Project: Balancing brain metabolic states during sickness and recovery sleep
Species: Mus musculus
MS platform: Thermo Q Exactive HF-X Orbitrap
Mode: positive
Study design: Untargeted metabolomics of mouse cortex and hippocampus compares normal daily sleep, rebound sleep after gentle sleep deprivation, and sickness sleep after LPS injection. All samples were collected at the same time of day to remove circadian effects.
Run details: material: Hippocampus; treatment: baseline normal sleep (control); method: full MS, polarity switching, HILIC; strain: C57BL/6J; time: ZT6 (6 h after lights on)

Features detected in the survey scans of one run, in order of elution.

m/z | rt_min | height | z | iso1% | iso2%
151.112 | 4.12 | 3.7e5 | - | - | -
212.071 | 4.12 | 3.6e5 | - | - | -
180.159 | 4.12 | 3.6e5 | - | - | -
212.121 | 4.12 | 2.9e5 | - | - | -
389.091 | 4.12 | 2.9e5 | - | - | -
118.086 | 4.14 | 4.0e6 | - | - | -
172.206 | 4.14 | 8.1e5 | - | - | -
73.065 | 4.14 | 5.6e5 | - | - | -
461.181 | 4.14 | 5.2e5 | - | - | -
268.130 | 4.14 | 5.2e5 | - | - | -
280.162 | 4.14 | 4.0e5 | - | - | -
112.050 | 4.14 | 2.9e5 | - | - | -
104.071 | 4.15 | 6.2e6 | - | - | -
268.110 | 4.15 | 2.8e6 | - | - | -
136.049 | 4.15 | 6.3e5 | - | - | -
320.243 | 4.15 | 5.6e5 | - | - | -
135.101 | 4.17 | 3.4e6 | - | - | -
268.066 | 4.17 | 1.0e6 | - | - | -
136.074 | 4.17 | 5.4e5 | - | - | -
141.091 | 4.19 | 3.0e5 | - | - | -
125.071 | 4.21 | 4.7e6 | - | - | -
98.071 | 4.21 | 2.9e6 | - | - | -
85.076 | 4.21 | 2.0e6 | - | - | -
112.087 | 4.21 | 1.3e6 | - | - | -
110.071 | 4.21 | 1.1e6 | - | - | -
140.082 | 4.21 | 8.9e5 | - | - | -
97.076 | 4.21 | 8.6e5 | - | - | -
122.071 | 4.21 | 7.2e5 | - | - | -
73.076 | 4.21 | 7.0e5 | - | - | -
270.111 | 4.21 | 6.1e5 | - | - | -
126.102 | 4.21 | 5.6e5 | - | - | -
103.087 | 4.21 | 4.7e5 | - | - | -
163.098 | 4.21 | 4.7e5 | - | - | -
179.093 | 4.21 | 3.8e5 | - | - | -
136.087 | 4.21 | 3.6e5 | - | - | -
117.066 | 4.21 | 3.1e5 | - | - | -
152.082 | 4.21 | 3.0e5 | - | - | -
128.082 | 4.21 | 2.9e5 | - | - | -
136.065 | 4.23 | 4.8e5 | - | - | -
155.107 | 4.23 | 3.4e5 | - | - | -
179.048 | 4.23 | 2.8e5 | - | - | -
190.050 | 4.25 | 7.1e5 | - | - | -
289.248 | 4.25 | 5.8e5 | - | - | -
647.458 | 4.25 | 4.2e5 | - | - | -
314.146 | 4.25 | 4.1e5 | - | - | -
412.163 | 4.27 | 8.2e5 | - | - | -
239.148 | 4.27 | 3.1e5 | - | - | -
184.170 | 4.27 | 3.1e5 | - | - | -
212.089 | 4.29 | 3.9e5 | - | - | -
154.107 | 4.30 | 2.0e6 | - | - | -
276.180 | 4.30 | 5.8e5 | - | - | -
104.107 | 4.32 | 1.1e6 | - | - | -
258.170 | 4.32 | 7.3e5 | - | - | -
103.087 | 4.34 | 5.1e5 | - | - | -
76.039 | 4.34 | 3.7e5 | - | - | -
227.125 | 4.34 | 2.9e5 | - | - | -
101.060 | 4.36 | 3.9e6 | - | - | -
135.102 | 4.36 | 3.3e6 | - | - | -
199.037 | 4.36 | 1.2e6 | 1 | 8 | -
98.984 | 4.36 | 6.4e5 | - | - | -
206.102 | 4.36 | 3.9e5 | - | - | -
115.063 | 4.38 | 8.8e5 | - | - | -
325.154 | 4.38 | 4.8e5 | - | - | -
420.162 | 4.38 | 4.4e5 | - | - | -
258.081 | 4.40 | 9.9e5 | - | - | -
331.222 | 4.40 | 5.6e5 | - | - | -
163.075 | 4.40 | 3.2e5 | - | - | -
210.114 | 4.40 | 3.1e5 | - | - | -
83.049 | 4.42 | 4.1e6 | - | - | -
135.102 | 4.44 | 3.6e6 | - | - | -
138.084 | 4.44 | 3.3e6 | - | - | -
254.140 | 4.44 | 2.7e6 | - | - | -
123.117 | 4.44 | 8.7e5 | 1 | 13 | -
339.081 | 4.44 | 3.6e5 | - | - | -
71.049 | 4.46 | 4.9e6 | - | - | -
237.114 | 4.46 | 2.0e6 | 1 | 9 | -
253.144 | 4.46 | 5.7e5 | - | - | -
236.117 | 4.46 | 3.6e5 | - | - | -
160.097 | 4.47 | 2.8e6 | - | - | -
152.128 | 4.47 | 1.9e6 | - | - | -
259.096 | 4.47 | 3.6e5 | - | - | -
394.199 | 4.47 | 3.4e5 | - | - | -
219.103 | 4.47 | 2.9e5 | - | - | -
154.103 | 4.49 | 3.0e5 | - | - | -
241.203 | 4.51 | 1.8e6 | - | - | -
384.203 | 4.53 | 3.6e6 | - | - | -
135.102 | 4.53 | 3.6e6 | - | - | -
194.084 | 4.53 | 3.2e6 | - | - | -
161.092 | 4.53 | 3.0e5 | - | - | -
303.122 | 4.55 | 4.2e6 | 1 | 10 | -
160.097 | 4.55 | 3.6e6 | - | - | -
302.125 | 4.55 | 1.1e6 | - | - | -
447.181 | 4.55 | 5.2e5 | - | - | -
85.076 | 4.57 | 4.0e6 | - | - | -
423.182 | 4.57 | 2.3e6 | 1 | 14 | 9
98.071 | 4.57 | 1.7e6 | - | - | -
99.055 | 4.57 | 1.3e6 | - | - | -
112.087 | 4.57 | 1.3e6 | - | - | -
103.087 | 4.57 | 1.1e6 | - | - | -
110.071 | 4.57 | 9.3e5 | - | - | -
